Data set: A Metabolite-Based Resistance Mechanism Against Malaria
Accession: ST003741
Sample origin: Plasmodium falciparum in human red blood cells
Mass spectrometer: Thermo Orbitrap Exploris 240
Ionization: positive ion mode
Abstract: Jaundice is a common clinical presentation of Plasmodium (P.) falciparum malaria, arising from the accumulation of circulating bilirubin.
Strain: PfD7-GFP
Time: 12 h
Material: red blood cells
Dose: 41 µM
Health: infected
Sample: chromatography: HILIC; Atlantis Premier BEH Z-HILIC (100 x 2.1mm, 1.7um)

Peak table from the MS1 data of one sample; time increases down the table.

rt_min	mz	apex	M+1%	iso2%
13.12	852.139	1.7e5	-	-
13.12	846.720	1.4e5	-	-
13.12	129.113	1.4e5	-	-
13.12	779.608	1.3e5	-	-
13.12	896.587	1.2e5	-	-
13.12	779.517	1.1e5	-	-
13.12	796.314	8.9e4	-	-
13.12	188.115	8.3e4	-	-
13.12	506.996	6.5e4	-	-
13.12	604.972	5.8e4	-	-
13.14	127.098	1.7e5	-	-
13.14	857.568	1.4e5	-	-
13.14	843.556	1.2e5	-	-
13.14	779.700	1.2e5	-	-
13.14	893.293	1.0e5	-	-
13.14	846.665	9.4e4	-	-
13.14	794.683	9.2e4	-	-
13.14	510.159	6.6e4	-	-
13.16	759.451	9.3e4	-	-
13.17	194.117	4.3e5	-	-
13.19	757.501	1.6e5	-	-
13.19	393.338	6.4e4	-	-
13.19	759.352	6.4e4	-	-
13.20	430.861	1.7e5	-	-
13.20	188.957	1.0e5	-	-
13.20	275.934	8.7e4	-	-
13.20	332.884	8.4e4	-	-
13.20	857.669	7.7e4	-	-
13.20	164.008	7.2e4	-	-
13.22	190.957	9.1e4	-	-
13.23	249.071	1.3e5	-	-
13.23	613.158	9.6e4	-	-
13.23	846.998	6.1e4	-	-
13.23	262.906	6.0e4	-	-
13.25	236.957	6.2e4	-	-
13.26	308.064	1.8e5	-	-
13.26	248.087	7.9e4	-	-
13.26	373.911	7.8e4	-	-
13.28	846.943	5.9e4	-	-
13.29	896.292	6.2e4	-	-
13.31	358.029	1.2e5	-	-
13.31	846.664	7.1e4	-	-
13.31	838.831	6.9e4	-	-
13.33	218.984	9.2e4	-	-
13.34	779.517	5.8e4	-	-
13.37	799.475	1.2e5	-	-
13.37	89.097	1.2e5	-	-
13.37	887.471	7.6e4	-	-
13.37	721.335	7.1e4	-	-
13.39	337.051	1.8e5	18	-
13.39	796.315	9.3e4	-	-
13.39	797.475	7.9e4	-	-
13.39	842.388	7.8e4	-	-
13.39	846.554	7.3e4	-	-
13.40	213.098	1.1e5	-	-
13.40	482.153	8.8e4	-	-
13.40	335.073	6.0e4	-	-
13.42	169.094	1.4e5	-	-
13.42	136.106	1.2e5	-	-
13.42	796.790	9.5e4	-	-
13.42	840.108	7.4e4	-	-
13.42	793.945	6.7e4	-	-
13.42	148.110	6.5e4	-	-
13.43	846.609	1.1e5	-	-
13.43	721.144	9.6e4	-	-
13.43	779.426	6.7e4	-	-
13.43	838.941	6.2e4	-	-
13.43	893.295	5.9e4	-	-
13.45	843.499	1.2e5	-	-
13.45	721.382	7.2e4	-	-
13.45	723.382	6.5e4	-	-
13.47	262.139	1.5e5	-	-
13.47	799.581	7.4e4	-	-
13.47	840.499	6.6e4	-	-
13.48	103.123	1.5e5	-	-
13.48	893.117	6.1e4	-	-
13.48	887.997	5.8e4	-	-
13.50	86.096	1.7e5	-	-
13.50	721.288	9.8e4	-	-
13.50	756.999	5.8e4	-	-
13.51	838.775	9.3e4	-	-
13.51	759.502	7.0e4	-	-
13.53	118.086	5.0e5	-	-
13.53	205.118	2.1e5	-	-
13.53	890.353	6.8e4	-	-
13.54	375.321	1.8e5	-	-
13.54	759.451	1.2e5	-	-
13.54	249.045	1.1e5	-	-
13.54	796.473	6.8e4	-	-
13.54	233.186	6.5e4	-	-
13.54	885.464	6.1e4	-	-
13.54	262.906	6.0e4	-	-
13.56	241.031	1.0e5	-	-
13.56	364.065	8.7e4	-	-
13.57	838.665	1.1e5	-	-
13.57	184.068	6.8e4	-	-
13.59	349.208	1.7e5	-	-
13.59	896.350	9.7e4	-	-
13.59	850.389	6.0e4	-	-
13.60	74.096	2.5e5	-	-
13.60	896.704	1.4e5	-	-
13.60	896.469	9.8e4	-	-
13.60	842.388	8.8e4	-	-
13.60	184.077	7.9e4	-	-
13.60	893.529	7.4e4	-	-
13.60	723.335	7.3e4	-	-
13.60	511.095	7.3e4	-	-
13.60	842.497	6.8e4	-	-
13.62	721.239	1.1e5	-	-
13.62	857.167	9.1e4	-	-
13.62	889.704	8.2e4	-	-
13.62	885.580	6.2e4	-	-
13.64	838.830	9.1e4	-	-
13.64	759.702	8.4e4	-	-
13.64	840.721	6.0e4	-	-
13.65	337.171	5.7e5	15	-
13.65	802.366	7.9e4	-	-
13.65	759.552	7.6e4	-	-
13.65	838.886	7.4e4	-	-
13.65	261.037	7.3e4	-	-
13.67	185.076	4.8e5	16	-
13.67	273.037	2.3e5	-	-
13.67	237.015	1.8e5	-	-
13.67	313.029	1.5e5	-	-
13.67	798.317	9.2e4	-	-
13.67	838.942	8.7e4	-	-
13.67	758.501	7.3e4	-	-
13.68	219.005	2.2e5	-	-
13.68	191.102	1.0e5	-	-
13.68	374.301	9.7e4	-	-
13.68	797.527	9.4e4	-	-
13.68	888.233	9.2e4	-	-
13.68	842.721	9.0e4	-	-
13.68	243.026	8.3e4	-	-
13.68	184.069	6.2e4	-	-
13.70	889.999	1.1e5	-	-
13.70	843.442	1.1e5	-	-
13.70	798.157	8.9e4	-	-
13.70	889.587	8.8e4	-	-
13.70	797.948	7.3e4	-	-
13.70	846.666	6.8e4	-	-
13.70	174.160	6.3e4	-	-
13.71	757.301	3.3e5	23	40
13.71	759.502	1.3e5	-	-
13.71	759.351	1.2e5	-	-
13.71	896.350	1.1e5	-	-
13.71	896.291	9.7e4	-	-
13.71	846.608	7.4e4	-	-
13.71	893.470	6.3e4	-	-
13.71	232.165	5.8e4	-	-
13.73	796.369	1.5e5	-	-
13.73	857.469	1.1e5	-	-
13.73	837.940	1.0e5	-	-
13.73	796.525	1.0e5	-	-
13.73	841.834	9.0e4	-	-
13.73	796.103	8.0e4	-	-
13.73	803.211	6.9e4	-	-
13.73	837.995	6.3e4	-	-
13.74	840.443	2.2e5	-	-
13.74	896.527	1.6e5	-	-
13.74	893.412	1.3e5	-	-
13.74	840.555	1.3e5	-	-
13.74	842.889	1.1e5	-	-
13.74	850.337	1.1e5	-	-
13.74	483.122	9.0e4	-	-
13.74	723.287	8.9e4	-	-
13.74	839.108	7.5e4	-	-
13.74	805.687	7.5e4	-	-
13.74	385.145	6.9e4	-	-
13.76	316.163	1.8e5	-	-
13.76	265.187	1.4e5	-	-
13.76	138.114	1.3e5	-	-
13.76	891.705	1.3e5	-	-
13.76	885.853	9.2e4	-	-
13.76	321.106	8.6e4	-	-
13.76	793.996	8.4e4	-	-
13.76	858.280	8.4e4	-	-
13.76	886.470	8.1e4	-	-
13.76	401.111	7.9e4	-	-
13.76	177.061	7.0e4	-	-
13.76	155.079	6.8e4	-	-
13.76	275.038	6.4e4	-	-
13.76	261.130	6.0e4	-	-
13.76	838.108	5.9e4	-	-
13.77	203.223	5.0e5	-	-
13.77	117.074	3.6e5	-	-
13.77	843.611	2.3e5	-	-
13.77	134.094	2.1e5	-	-
13.77	218.186	1.3e5	-	-
13.77	794.736	1.1e5	-	-
13.77	896.763	9.3e4	-	-
13.77	129.138	9.1e4	-	-
13.77	759.652	8.2e4	-	-
13.77	850.503	7.6e4	-	-
13.77	805.476	6.9e4	-	-
13.77	852.472	6.2e4	-	-
13.77	388.254	5.9e4	-	-
13.79	799.053	1.1e5	-	-
13.79	857.870	1.1e5	-	-
13.79	893.058	9.0e4	-	-
13.79	759.101	8.7e4	-	-
13.79	373.014	8.2e4	-	-
13.79	885.797	7.2e4	-	-
13.79	184.069	6.3e4	-	-
13.80	721.430	1.6e5	-	-
13.80	843.890	1.5e5	-	-
13.80	896.586	1.3e5	-	-
13.80	805.636	1.1e5	-	-
13.80	842.333	1.1e5	138	-
13.80	757.000	9.6e4	-	-
13.80	794.683	9.0e4	-	-
13.80	222.029	7.8e4	-	-
13.82	889.526	7.7e4	-	-
13.82	799.686	7.0e4	-	-
13.82	262.139	6.0e4	-	-
13.84	842.167	7.5e4	-	-
13.84	846.999	7.4e4	-	-
13.84	892.351	7.3e4	-	-
13.84	796.157	6.6e4	-	-
13.85	374.301	1.0e5	-	-
13.85	896.702	8.8e4	-	-
13.85	97.076	7.8e4	-	-
13.85	721.478	7.4e4	-	-
13.85	839.554	6.1e4	-	-
13.87	206.055	2.2e5	-	-
13.87	793.261	6.4e4	-	-
13.88	184.076	1.7e5	-	-
13.88	757.651	9.3e4	-	-
13.88	888.292	8.8e4	-	-
13.88	891.526	6.4e4	-	-
13.90	843.443	1.5e5	-	-
13.90	843.331	8.3e4	-	-
13.90	842.001	7.1e4	-	-
13.90	798.473	6.4e4	-	-
13.91	347.167	1.5e5	-	-
13.91	798.210	9.1e4	-	-
13.91	850.392	8.1e4	-	-
13.91	887.408	7.4e4	-	-
13.91	839.277	6.3e4	-	-
13.91	894.173	5.9e4	-	-
13.93	891.822	6.1e4	-	-
13.94	838.887	1.5e5	-	-
13.94	841.945	1.3e5	-	-
13.94	840.665	1.2e5	-	-
13.94	850.168	1.1e5	-	-
13.94	723.240	8.9e4	-	-
13.96	723.335	1.0e5	-	-
13.96	888.881	7.5e4	-	-
13.96	886.996	7.0e4	-	-
13.96	795.104	5.9e4	-	-
13.96	184.078	5.8e4	-	-
13.97	335.192	3.0e5	-	-
13.97	796.737	1.2e5	-	-
13.97	798.158	1.0e5	-	-
13.97	756.600	7.3e4	-	-
13.97	757.000	6.4e4	-	-
13.97	796.685	6.3e4	-	-
13.99	840.943	2.2e5	-	-
13.99	844.720	1.2e5	-	-
13.99	795.525	9.0e4	-	-
13.99	309.165	7.2e4	-	-
13.99	894.703	6.9e4	-	-
13.99	838.330	6.5e4	-	-
14.00	324.059	3.0e5	-	-
14.00	891.764	1.0e5	-	-
14.00	346.040	9.5e4	-	-
14.00	890.176	8.2e4	-	-
14.02	194.117	3.2e5	-	-
14.02	759.552	1.7e5	-	-
14.02	469.049	1.3e5	-	-
14.02	837.996	1.1e5	-	-
14.02	798.263	9.4e4	-	-
14.02	779.608	9.4e4	-	-
14.02	837.886	9.3e4	-	-
14.02	839.386	9.3e4	83	-
14.02	887.351	9.1e4	-	-
14.02	891.352	9.1e4	-	-
14.02	805.740	7.6e4	-	-
14.04	759.200	1.7e5	-	-
14.04	797.580	1.4e5	52	-
14.04	885.577	1.4e5	-	-
14.04	838.108	1.1e5	-	-
14.04	799.735	1.1e5	-	-
14.04	887.525	8.5e4	-	-
14.05	842.332	1.6e5	-	-
14.05	846.830	1.5e5	-	-
14.05	756.450	9.2e4	-	-
14.05	894.230	6.7e4	-	-
14.05	896.880	6.4e4	-	-
14.05	279.093	5.9e4	-	-
14.07	896.350	1.2e5	-	-
14.07	888.761	9.3e4	-	-
14.07	840.108	8.3e4	-	-
14.07	891.647	8.1e4	-	-
14.08	842.777	1.6e5	-	-
14.08	838.830	1.5e5	92	-
14.08	793.946	1.4e5	-	-
14.08	850.449	1.3e5	-	-
14.08	757.702	9.0e4	-	-
14.08	838.386	8.1e4	-	-
14.08	802.419	7.7e4	-	-
14.08	892.820	7.3e4	-	-
14.08	899.172	6.0e4	-	-
14.10	842.611	1.7e5	-	-
14.10	798.000	1.2e5	-	-
14.10	796.316	1.1e5	-	-
14.10	888.939	1.1e5	-	-
14.10	794.051	8.9e4	-	-
14.10	837.553	8.6e4	-	-
14.10	849.053	7.0e4	-	-
14.10	887.232	6.7e4	-	-
14.10	798.893	6.7e4	-	-
14.10	886.412	5.9e4	-	-
14.11	799.104	1.7e5	-	-
14.11	840.778	1.1e5	-	-
14.11	805.634	1.0e5	-	-
14.11	887.174	9.4e4	-	-
14.11	840.164	8.4e4	-	-
14.11	885.632	7.7e4	-	-
14.13	844.552	1.1e5	-	-
14.13	846.609	1.1e5	-	-
14.13	794.893	8.5e4	-	-
14.13	779.335	6.9e4	-	-
14.14	608.088	4.3e5	21	-
14.14	838.219	1.1e5	-	-
14.14	889.468	1.1e5	-	-
14.14	630.070	1.1e5	-	-
14.14	802.262	1.0e5	-	-
14.14	797.685	8.2e4	-	-
14.14	882.408	6.9e4	-	-
14.14	799.945	6.8e4	-	-
14.16	846.998	1.4e5	-	-
14.16	796.367	1.3e5	-	-
14.16	838.163	8.7e4	69	-
14.16	894.171	8.2e4	-	-
14.16	756.699	8.1e4	-	-
14.16	625.114	7.5e4	-	-
14.17	888.408	1.6e5	-	-
14.17	846.719	1.5e5	90	-
14.17	844.001	1.4e5	-	-
14.17	793.995	1.3e5	-	-
14.17	759.652	1.1e5	-	-
14.17	893.703	1.1e5	-	-
14.17	839.053	1.1e5	-	-
14.17	896.820	9.0e4	-	-
14.17	723.192	8.7e4	-	-
14.17	291.129	7.7e4	-	-
14.17	897.407	6.5e4	-	-
14.19	319.161	3.8e5	-	-
14.19	838.887	1.7e5	-	-
14.19	893.762	1.3e5	-	-
14.19	887.293	9.0e4	-	-
14.19	885.464	9.0e4	-	-
14.19	892.761	8.7e4	-	-
14.19	794.525	8.1e4	-	-
14.19	839.500	8.1e4	-	-
14.19	805.530	8.0e4	-	-
14.19	839.109	7.7e4	96	-
14.19	845.940	7.0e4	-	-
14.19	849.443	6.8e4	-	-
14.19	688.685	6.3e4	-	-
14.20	889.587	1.3e5	-	-
14.20	846.942	1.3e5	-	-
14.20	891.645	9.5e4	-	-
14.20	857.769	7.5e4	-	-
14.20	894.526	6.0e4	-	-
14.22	794.787	1.6e5	-	-
14.22	755.049	9.8e4	-	-
14.22	844.165	9.2e4	-	-
14.22	836.384	9.0e4	-	-
14.22	888.995	8.8e4	-	-
14.22	843.054	7.7e4	-	-
14.22	462.194	7.1e4	-	-
14.22	892.469	7.1e4	-	-
14.23	894.054	1.2e5	-	-
14.23	894.409	1.1e5	-	-
14.23	805.581	1.1e5	-	-
14.23	798.526	1.0e5	-	-
14.23	857.066	5.9e4	-	-
14.25	794.630	1.6e5	-	-
14.25	838.051	1.5e5	-	-
14.25	896.761	1.2e5	-	-
14.25	892.351	1.2e5	-	-
14.25	838.608	1.1e5	-	-
14.25	798.686	1.0e5	-	-
14.25	843.000	9.0e4	-	-
14.25	794.156	8.4e4	-	-
14.27	896.585	1.8e5	-	-
14.27	375.321	1.6e5	-	-
14.27	844.775	1.5e5	-	-
14.27	885.521	1.2e5	-	-
14.27	759.149	1.1e5	-	-
14.27	795.314	1.1e5	-	-
14.27	796.632	1.0e5	-	-
14.27	894.348	8.1e4	-	-
14.27	837.830	7.9e4	-	-
14.28	799.158	2.5e5	-	-
14.28	759.199	1.1e5	-	-
14.28	441.110	1.1e5	-	-
14.30	846.886	1.5e5	-	-
